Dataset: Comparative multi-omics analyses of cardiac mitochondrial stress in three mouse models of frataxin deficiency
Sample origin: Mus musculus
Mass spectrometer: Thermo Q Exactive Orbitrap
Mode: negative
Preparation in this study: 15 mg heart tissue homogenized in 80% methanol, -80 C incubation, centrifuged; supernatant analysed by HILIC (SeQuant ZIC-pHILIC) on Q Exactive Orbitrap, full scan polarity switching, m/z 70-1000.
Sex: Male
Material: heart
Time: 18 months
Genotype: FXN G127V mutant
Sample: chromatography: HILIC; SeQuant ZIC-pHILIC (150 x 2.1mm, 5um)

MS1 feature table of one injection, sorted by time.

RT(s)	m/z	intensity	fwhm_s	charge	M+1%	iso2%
870	125.047	1.3e4	155	-	-	-
870	180.041	1.2e4	9	-	-	-
870	196.025	1.0e4	9	-	-	-
870	198.077	1.0e4	20	-	-	-
871	463.993	5.9e4	13	-	-	-
871	150.001	2.9e4	26	-	-	-
871	282.953	2.0e4	8	-	-	-
871	144.981	1.4e4	212	-	-	-
871	260.873	1.3e4	12	-	-	-
871	144.992	1.2e4	30	-	-	-
871	249.061	1.1e4	23	-	-	-
871	268.974	1.1e4	5	-	-	-
873	176.926	2.6e4	9	-	-	-
873	97.959	2.1e4	16	-	-	-
873	181.938	1.9e4	20	-	-	-
873	154.919	1.7e4	19	-	-	-
873	304.982	1.7e4	9	-	-	-
873	119.039	1.7e4	47	-	-	-
873	187.025	1.7e4	17	-	-	-
873	266.900	1.4e4	9	-	-	-
873	583.944	1.2e4	7	-	-	-
873	109.008	1.2e4	23	-	-	-
873	175.040	1.2e4	15	-	-	-
874	195.927	5.7e4	11	-	-	-
874	196.931	5.4e4	12	-	-	-
874	238.901	3.5e4	24	-	-	-
874	288.987	3.4e4	15	-	-	-
874	314.877	2.4e4	11	-	-	-
874	254.904	2.3e4	15	-	-	-
874	176.917	2.2e4	9	-	-	-
874	320.977	1.7e4	7	-	-	-
874	259.839	1.5e4	7	-	-	-
874	312.894	1.5e4	15	-	-	-
874	119.031	1.4e4	36	-	-	-
874	189.040	1.1e4	30	-	-	-
875	196.885	7.8e4	15	-	-	-
875	336.868	4.4e4	16	-	-	-
875	336.858	4.1e4	12	-	-	-
875	118.942	3.9e4	20	-	-	-
875	433.983	3.6e4	13	-	-	-
875	218.905	3.3e4	13	-	-	-
875	238.891	3.0e4	16	-	-	-
875	485.974	2.8e4	12	-	-	-
875	254.949	2.7e4	17	-	-	-
875	218.944	2.0e4	15	-	-	-
875	314.886	1.9e4	15	-	-	-
875	178.950	1.7e4	16	-	-	-
875	96.957	1.6e4	12	-	-	-
875	128.072	1.6e4	67	-	-	-
875	198.950	1.3e4	9	-	-	-
875	358.850	1.3e4	13	-	-	-
875	252.942	1.3e4	9	-	-	-
877	178.963	5.8e4	19	-	-	-
877	167.504	3.5e4	15	-	-	-
877	357.998	3.0e4	19	-	-	-
877	455.964	2.2e4	15	-	-	-
877	96.963	1.4e4	7	-	-	-
878	232.010	6.3e4	19	-	-	-
878	270.925	5.7e4	17	-	-	-
878	194.046	2.4e4	296	-	-	-
878	168.041	1.2e4	8	-	-	-
878	117.015	1.2e4	19	-	-	-
879	200.945	5.9e4	20	-	-	-
879	252.915	3.4e4	17	-	-	-
879	442.017	2.4e4	28	-	-	-
879	604.070	2.2e4	15	-	-	-
879	272.914	2.2e4	15	-	-	-
879	205.025	1.3e4	140	-	-	-
879	164.994	1.2e4	28	-	-	-
879	284.268	1.0e4	12	-	-	-
881	103.004	5.4e4	23	-	-	-
881	131.082	4.0e4	23	-	-	-
881	149.989	1.9e4	35	-	-	-
881	160.025	1.8e4	27	-	-	-
883	230.997	3.0e4	15	-	-	-
885	254.982	5.7e4	23	-	-	-
885	272.883	3.0e4	12	-	-	-
885	140.072	1.5e4	20	-	-	-
885	256.236	1.3e4	26	-	-	-
885	132.057	1.1e4	79	-	-	-
886	159.114	5.5e4	23	-	-	-
886	114.936	5.2e4	14	-	-	-
886	325.071	1.8e4	5	-	-	-
886	141.067	1.1e4	8	-	-	-
886	237.098	1.0e4	11	-	-	-
888	200.961	2.8e4	67	-	-	-
888	185.057	1.2e4	18	-	-	-
889	150.001	3.3e4	12	-	-	-
889	336.887	2.2e4	14	-	-	-
889	168.005	1.5e4	16	-	-	-
889	117.023	1.2e4	40	-	-	-
889	336.962	1.0e4	9	-	-	-
890	146.966	1.3e4	8	-	-	-
890	109.008	1.3e4	12	-	-	-
890	292.915	1.2e4	16	-	-	-
892	181.947	1.8e4	143	-	-	-
892	89.046	1.2e4	16	-	-	-
893	298.931	3.7e4	59	-	-	-
893	119.025	1.8e4	30	-	-	-
893	98.974	1.2e4	21	-	-	-
